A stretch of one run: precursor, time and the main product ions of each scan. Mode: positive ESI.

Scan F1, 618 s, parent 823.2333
> 20 % | 735.489	774.197	774.520	803.553	818.890	819.237	819.557	821.250	821.580	823.229
5–20 % | 460.327	658.537	725.825	788.888

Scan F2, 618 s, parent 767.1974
> 20 % | 99.078	175.125	244.167	339.894	482.319	554.363	679.452	725.832	740.504	763.522	764.191	764.513	764.852	765.175

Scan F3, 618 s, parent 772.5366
> 20 % | 99.081	467.818	768.846	769.050	769.188	769.521	769.857	770.509	772.547
5–20 % | 166.127	408.255	725.498	725.832	767.539

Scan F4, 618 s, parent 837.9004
> 20 % | 837.909
5–20 % | 173.078	616.179	725.840	759.520	774.507	783.535	784.868	788.872	789.553	834.574	835.098	835.597	836.252

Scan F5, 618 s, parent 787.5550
> 20 % | 124.084	438.292	447.295	783.538	783.863	784.196	784.542	785.055	785.571	787.554
5–20 % | 117.093	448.269	539.093	759.859

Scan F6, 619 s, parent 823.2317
> 20 % | 818.891	823.227
5–20 % | 173.087	363.903	487.327	577.726	757.524	786.817	802.465	804.205	819.215	819.564	820.078	820.219

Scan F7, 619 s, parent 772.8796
> 20 % | 101.095	117.088	175.135	215.150	740.517	768.860	769.185	769.521	769.856	770.194	770.531	772.875
5–20 % | 108.084	770.862

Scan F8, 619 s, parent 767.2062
> 20 % | 281.850	366.245	380.244	431.275	453.790	627.412	737.494	738.512	741.511	763.853	764.187	764.509	764.844	765.495

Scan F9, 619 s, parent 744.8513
> 20 % | 725.494	740.844	741.176	741.509	741.845
5–20 % | 229.827	273.193	725.833	726.163	726.527	740.169	740.514	742.514	743.007

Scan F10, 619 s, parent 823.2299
> 20 % | 818.881	819.550	821.576	823.227
5–20 % | 435.280	467.305	769.196	804.540	819.226	819.906	820.054	820.555	821.116	821.239

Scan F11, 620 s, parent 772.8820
> 20 % | 117.090	737.501	768.846	769.189	769.517	769.861	770.188	772.871
5–20 % | 157.120	175.132	295.196	525.346	725.495	767.511

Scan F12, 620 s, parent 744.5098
> 20 % | 725.498	740.509	740.839	741.178	741.506	744.512
5–20 % | 725.827	726.166	726.486	740.179	741.844	742.186	742.499	742.849

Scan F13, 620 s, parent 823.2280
> 20 % | 803.881	819.577	821.569	823.229
5–20 % | 99.076	293.867	685.434	686.464	774.189	774.863	775.191	804.215	818.918	821.234

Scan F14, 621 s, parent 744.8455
> 20 % | 725.498	725.827	726.169	740.844	741.170	741.512	744.836
5–20 % | 726.507	740.507	741.852	742.159	742.514	742.852	743.191

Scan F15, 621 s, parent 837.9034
> 20 % | 837.908
5–20 % | 173.079	272.191	566.392	725.486	725.832	745.183	759.861	779.176	788.890	789.874	835.592	835.914	836.255

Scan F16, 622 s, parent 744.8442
> 20 % | 725.499	725.837	726.170	726.494	740.845	741.174	741.515	744.842
5–20 % | 117.090	402.939	699.507	726.842	740.518	743.189

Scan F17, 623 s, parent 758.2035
> 20 % | 175.132	267.181	409.268	554.364	740.164	740.838	754.556	754.844	755.175	755.402	755.520	755.853	756.040	758.201

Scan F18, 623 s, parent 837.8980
> 20 % | 837.904
5–20 % | 726.152	759.858	760.526	774.191	774.518	784.186	812.887	834.588	834.907	835.591	835.914	836.087	836.254

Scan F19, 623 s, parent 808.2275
> 20 % | 804.210	804.549	806.572	808.217
5–20 % | 527.370	759.514	760.178	764.776	788.864	789.212	803.896	804.885	805.219	805.583

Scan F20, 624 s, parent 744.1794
> 20 % | 725.825	740.170	740.506	740.834	741.178	744.174
5–20 % | 233.176	389.245	525.345	725.492	726.175	740.568	741.500	742.182

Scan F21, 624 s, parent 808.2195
> 20 % | 804.212	804.544	804.883	808.215
5–20 % | 281.846	351.949	505.329	677.456	735.468	774.859	784.583	788.832	805.568	806.564

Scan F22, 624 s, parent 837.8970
> 20 % | 836.254	837.905
5–20 % | 409.265	759.840	763.505	775.190	818.890	834.588	835.598	835.922	836.104
≤ 5 % | 173.083	725.484	834.542

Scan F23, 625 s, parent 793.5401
> 20 % | 789.200	789.542	789.880	790.203	790.550	790.874	793.541
5–20 % | 740.520	759.536	774.179	774.513	774.869	789.141	791.545

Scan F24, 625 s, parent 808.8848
> 20 % | 808.890
5–20 % | 624.508	759.857	760.186	789.537	805.337	805.575	806.087	806.218	806.568	806.883	806.908	807.079	807.229

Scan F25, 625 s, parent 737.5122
> 20 % | 380.242	496.332	612.411	734.829	735.158	735.482	735.512	735.827
5–20 % | 99.080	447.294	611.400	611.904	733.527	737.506

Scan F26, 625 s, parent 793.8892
> 20 % | 774.197	774.862	789.548	789.871	790.214	790.552
5–20 % | 353.241	740.499	740.522	759.860	774.524	775.535	792.024	792.195

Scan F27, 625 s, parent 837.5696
> 20 % | 837.570
5–20 % | 173.081	356.254	549.366	725.822	778.529	789.214	789.550	794.219	807.070	834.564	835.583	835.923
≤ 5 % | 489.332

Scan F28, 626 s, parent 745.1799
> 20 % | 745.180
5–20 % | 743.518
≤ 5 % | 175.135	228.814	324.882	421.956	487.324	720.146	725.825	726.160	726.501	737.500	742.509	743.196

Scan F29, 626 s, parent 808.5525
> 20 % | 808.555
5–20 % | 759.524	760.179	804.215	806.569	806.914
≤ 5 % | 117.088	157.111	206.139	759.866	761.207	781.264	788.741	805.540

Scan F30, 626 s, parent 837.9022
> 20 % | 837.906
5–20 % | 834.570	835.591	835.913
≤ 5 % | 173.083	230.154	433.294	463.117	725.501	759.857	783.508	804.686	836.099	836.280

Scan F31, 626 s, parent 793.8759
> 20 % | 793.882
5–20 % | 233.175	389.255	774.202	774.868	789.543	789.873	790.207	790.575	791.217	791.482	791.887	792.059	792.216

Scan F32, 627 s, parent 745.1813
> 20 % | 745.177
5–20 % | 725.492	725.833	742.848	743.188	743.523
≤ 5 % | 99.079	117.087	175.132	215.150	583.392	726.163	729.244	741.512

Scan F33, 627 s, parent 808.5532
> 20 % | 808.550
5–20 % | 233.172	243.157	804.212	804.561	804.879	805.572	806.232	806.559	806.897
≤ 5 % | 379.203	447.297	619.406	680.467

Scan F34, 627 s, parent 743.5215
> 20 % | 117.088	740.165	740.503	740.840	741.176
5–20 % | 215.152	447.300	505.328	524.846	553.378	725.827	726.174	739.937	741.454

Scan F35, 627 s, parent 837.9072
> 20 % | 837.905
5–20 % | 679.463	789.210	822.890	834.573	834.616	836.261
≤ 5 % | 173.080	699.470	725.817	777.723	783.862	835.092	836.114

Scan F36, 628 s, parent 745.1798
> 20 % | 745.179
5–20 % | 743.188	743.533
≤ 5 % | 101.097	157.120	166.125	175.132	215.146	325.219	505.332	679.464	737.856	738.519	742.511

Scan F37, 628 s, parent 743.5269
> 20 % | 117.092	233.176	738.518	739.988	740.172	740.248	740.506	740.839	741.176
5–20 % | 305.907	390.266	725.838	737.496	740.994

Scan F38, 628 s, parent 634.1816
> 20 % | 631.451	634.173
5–20 % | 267.841	293.708	315.187	332.216	372.228	432.275	449.179	560.402	572.590	630.442	630.780	631.364

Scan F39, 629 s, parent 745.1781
> 20 % | 745.178
5–20 % | 743.519
≤ 5 % | 99.078	233.171	244.164	389.252	496.324	505.334	554.372	563.375	679.455	737.509	741.174	743.182

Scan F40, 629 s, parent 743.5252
> 20 % | 117.091	438.290	447.293	467.309	583.895	679.451	725.843	737.502	740.170	740.509	740.849	741.177	741.511	743.526

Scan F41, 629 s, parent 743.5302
> 20 % | 101.095	117.093	244.165	267.841	363.903	679.463	737.507	739.751	739.827	740.173	740.515	740.839	741.178	743.525

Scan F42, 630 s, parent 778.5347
> 20 % | 774.529	774.862	775.198	775.531
5–20 % | 504.312	725.843	738.021	759.521	759.850	760.186	769.257	774.185	776.054	778.531

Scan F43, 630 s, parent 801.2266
> 20 % | 744.848	745.183	745.848	746.170	774.876	797.556	798.540	798.847
5–20 % | 87.042	99.080	538.354	745.506	745.558	774.536

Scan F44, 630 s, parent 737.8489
> 20 % | 157.101	247.829	267.172	305.868	409.259	447.294	467.318	496.329	525.346	733.810	734.520	734.829	734.896	735.495

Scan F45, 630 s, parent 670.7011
> 20 % | 670.698
5–20 % | 109.077	151.075	315.866	354.241	397.210	500.303	569.899	576.509	620.347	666.941	667.488	667.690	668.111

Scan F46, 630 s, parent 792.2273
> 20 % | 621.431	788.202	788.536	788.869	789.198	789.533	789.875	792.224
5–20 % | 214.131	745.172	751.512	790.190	790.377	790.558

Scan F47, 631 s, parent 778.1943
> 20 % | 774.196	774.527	774.868	775.195
5–20 % | 759.519	759.855	760.184	775.549	776.539
≤ 5 % | 196.145	726.156	775.856	776.050	778.204
